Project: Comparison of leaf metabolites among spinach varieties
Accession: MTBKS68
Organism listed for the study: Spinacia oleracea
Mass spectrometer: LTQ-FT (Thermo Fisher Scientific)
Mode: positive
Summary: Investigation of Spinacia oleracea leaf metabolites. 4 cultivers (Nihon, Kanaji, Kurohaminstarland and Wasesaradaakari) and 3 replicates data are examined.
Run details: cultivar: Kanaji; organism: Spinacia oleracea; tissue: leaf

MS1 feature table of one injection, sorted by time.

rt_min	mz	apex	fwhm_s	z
4.37	188.019	1.4e4	12	-
4.37	405.212	8.6e3	16	-
4.37	359.751	5.4e3	16	-
4.37	405.188	2.9e3	18	-
4.37	570.336	2.9e3	12	-
4.41	571.328	9.5e3	59	-
4.41	405.461	8.4e3	10	-
4.44	1495.706	1.0e4	26	-
4.44	539.604	6.8e3	38	-
4.49	376.043	3.9e4	14	-
4.49	304.636	9.6e3	12	-
4.52	810.433	2.4e4	30	-
4.55	305.143	3.8e3	18	-
4.61	117.590	5.6e3	42	-
4.61	570.311	3.5e3	11	-
4.61	1186.655	3.3e3	14	-
4.61	553.248	3.1e3	20	-
4.64	829.892	1.1e4	183	-
4.64	547.934	9.7e3	32	-
4.64	394.334	5.6e3	28	-
4.64	812.380	4.6e3	18	-
4.64	379.031	4.4e3	28	-
4.64	1101.637	3.2e3	23	-
4.67	235.182	2.6e4	14	-
4.67	611.300	5.3e3	44	-
4.67	378.019	4.6e3	46	-
4.67	405.215	3.3e3	27	-
4.72	304.637	6.9e3	9	-
4.72	812.923	6.3e3	16	-
4.75	571.329	9.2e3	27	-
4.75	562.838	6.3e3	20	-
4.75	987.316	5.9e3	9	-
4.75	1253.537	5.1e3	20	-
4.75	561.936	5.0e3	24	-
4.75	377.033	4.6e3	37	-
4.75	570.811	2.6e3	14	-
4.78	189.019	8.3e3	20	-
4.78	394.329	5.7e3	37	-
4.78	1081.225	5.6e3	14	-
4.78	405.466	4.0e3	20	-
4.82	810.444	3.8e4	7	-
4.82	415.198	1.7e4	18	-
4.82	415.449	1.4e4	18	-
4.82	541.286	1.1e4	14	-
4.82	117.590	6.8e3	18	-
4.88	309.998	3.2e4	49	-
4.88	188.019	1.5e4	44	-
4.88	189.018	1.4e4	30	-
4.88	376.023	7.8e3	30	-
4.91	304.637	8.0e3	22	-
4.91	811.350	4.4e3	57	-
4.99	1119.727	9.1e3	11	-
4.99	378.020	7.5e3	22	-
4.99	540.628	3.6e3	28	-
4.99	382.039	2.9e3	27	-
5.02	810.434	3.4e4	20	-
5.02	607.265	1.8e4	77	-
5.02	548.269	1.4e4	23	-
5.02	359.751	1.1e4	108	-
5.02	1495.711	1.1e4	18	-
5.02	539.611	6.9e3	14	-
5.08	1080.555	9.2e3	74	-
5.11	540.620	7.9e3	22	-
5.11	236.179	4.0e3	30	-
5.14	984.314	1.2e4	79	-
5.14	359.747	1.0e4	27	-
5.14	541.616	8.3e3	11	-
5.14	215.849	7.0e3	25	-
5.14	381.041	5.1e3	30	-
5.20	986.311	1.3e4	79	-
5.20	1361.265	1.1e4	74	-
5.20	311.995	1.0e4	77	-
5.20	541.268	2.9e3	21	-
5.26	269.813	7.5e3	75	-
5.26	1139.656	6.5e3	38	-
5.29	405.448	7.0e3	17	-
5.29	570.313	4.3e3	20	-
5.29	376.017	2.8e3	23	-
5.35	188.019	1.8e4	24	-
5.35	553.249	3.7e3	42	-
5.38	548.270	7.6e3	16	-
5.43	812.422	1.8e4	48	-
5.46	378.028	3.8e4	79	-
5.46	376.047	2.1e4	8	-
5.46	415.198	2.0e4	21	-
5.46	189.018	1.6e4	28	-
5.46	415.449	1.4e4	24	-
5.46	810.469	5.4e3	20	-
5.46	1362.269	5.2e3	19	-
5.46	810.813	3.7e3	14	-
5.46	541.291	3.6e3	10	-
5.49	810.937	2.7e4	14	-
5.49	818.916	1.3e4	79	-
5.49	540.599	6.8e3	105	-
5.49	985.319	5.6e3	14	-
5.49	611.299	4.5e3	16	-
5.52	376.031	4.4e4	100	-
5.52	308.001	4.3e4	88	1
5.52	553.262	4.2e4	145	3
5.52	188.019	1.8e4	28	-
5.52	810.348	1.7e4	24	2
5.52	810.952	1.2e4	24	-
5.52	304.637	1.2e4	28	-
5.52	609.243	1.1e4	21	-
5.52	1119.728	9.7e3	56	-
5.52	376.023	9.7e3	9	-
5.52	579.271	7.4e3	49	-
5.52	236.186	6.6e3	20	-
5.52	1081.224	6.2e3	36	-
5.52	405.469	4.7e3	28	-
5.52	405.465	3.2e3	16	-
5.55	117.590	7.2e3	30	-
5.55	469.354	6.3e3	25	-
5.55	1140.659	5.7e3	12	-
5.58	235.182	2.3e4	8	-
5.58	405.202	8.9e3	50	-
5.58	811.881	8.6e3	63	-
5.58	1080.890	8.2e3	61	-
5.58	641.272	5.7e3	50	-
5.58	405.456	5.1e3	24	-
5.58	235.185	4.8e3	11	-
5.61	547.936	9.8e3	56	-
5.61	1219.562	7.7e3	20	-
5.61	920.493	5.6e3	17	-
5.61	379.032	5.3e3	65	-
5.61	611.270	5.2e3	45	-
5.61	378.050	2.4e3	16	-
5.66	235.177	1.8e4	22	-
5.66	539.616	6.6e3	14	-
5.69	540.934	5.6e3	42	-
5.69	540.972	3.0e3	17	-
5.75	810.328	4.0e3	28	-
5.78	610.268	1.3e4	25	-
5.78	304.637	1.2e4	17	-
5.78	844.459	6.7e3	26	-
5.78	754.071	6.5e3	26	-
5.78	608.268	4.2e3	36	-
5.81	561.936	6.9e3	26	-
5.81	359.746	6.6e3	37	-
5.81	311.001	6.4e3	50	-
5.81	1185.651	6.0e3	10	-
5.81	554.265	6.0e3	40	-
5.81	235.174	5.7e3	16	-
5.81	611.299	3.3e3	7	-
5.85	1125.685	7.5e3	12	-
5.85	819.417	6.4e3	48	-
5.85	381.041	3.4e3	14	-
5.92	117.590	5.9e3	31	-
5.92	359.750	4.9e3	9	-
5.92	570.311	3.6e3	16	-
5.96	309.998	3.0e4	12	-
5.99	378.028	3.3e4	33	-
5.99	415.199	2.0e4	19	-
5.99	305.143	5.6e3	26	-
6.02	612.290	1.1e4	50	-
6.05	810.435	4.3e4	42	2
6.05	308.001	3.8e4	9	-
6.05	811.453	6.0e3	53	-
6.05	405.218	4.9e3	42	-
6.08	405.210	1.1e4	48	-
6.08	811.940	6.1e3	31	-
6.08	377.031	3.6e3	36	-
6.13	548.270	1.1e4	10	-
6.25	394.335	4.5e4	23	-
6.49	685.211	1.7e4	14	-
6.55	667.228	4.2e4	11	-
6.55	204.086	3.3e4	17	-
6.58	235.180	4.0e4	17	-
6.58	684.255	3.9e4	11	-
6.58	505.175	3.0e4	14	-
6.58	1369.466	2.9e4	9	-
6.61	705.184	3.7e4	14	-
6.64	1066.313	2.2e4	12	-
6.69	381.071	3.0e4	19	-
6.69	783.215	2.8e4	15	-
6.69	605.203	2.4e4	13	-
6.69	249.206	2.2e4	14	-
6.69	376.029	1.9e4	12	-
6.69	381.035	9.6e3	15	-
6.72	864.318	3.7e4	10	-
6.72	702.239	1.3e4	19	-
6.74	885.248	2.8e4	12	-
6.74	1206.432	2.2e4	10	-
6.77	361.153	4.4e4	24	-
6.77	493.117	3.3e4	15	-
6.77	744.082	2.9e4	10	-
6.77	235.165	2.7e4	7	-
6.80	266.232	2.4e4	13	-
6.83	495.114	4.2e4	16	-
6.83	249.206	2.4e4	10	-
7.01	159.111	3.7e4	8	-
7.04	366.285	4.5e4	14	-
7.04	380.031	3.4e4	21	-
7.06	115.086	2.3e4	9	-
7.06	249.205	2.0e4	9	-
7.06	381.070	1.6e4	22	-
7.06	609.259	1.6e4	90	-
7.09	378.026	1.1e4	18	-
7.16	377.041	2.2e4	27	-
7.19	585.105	3.5e4	12	-
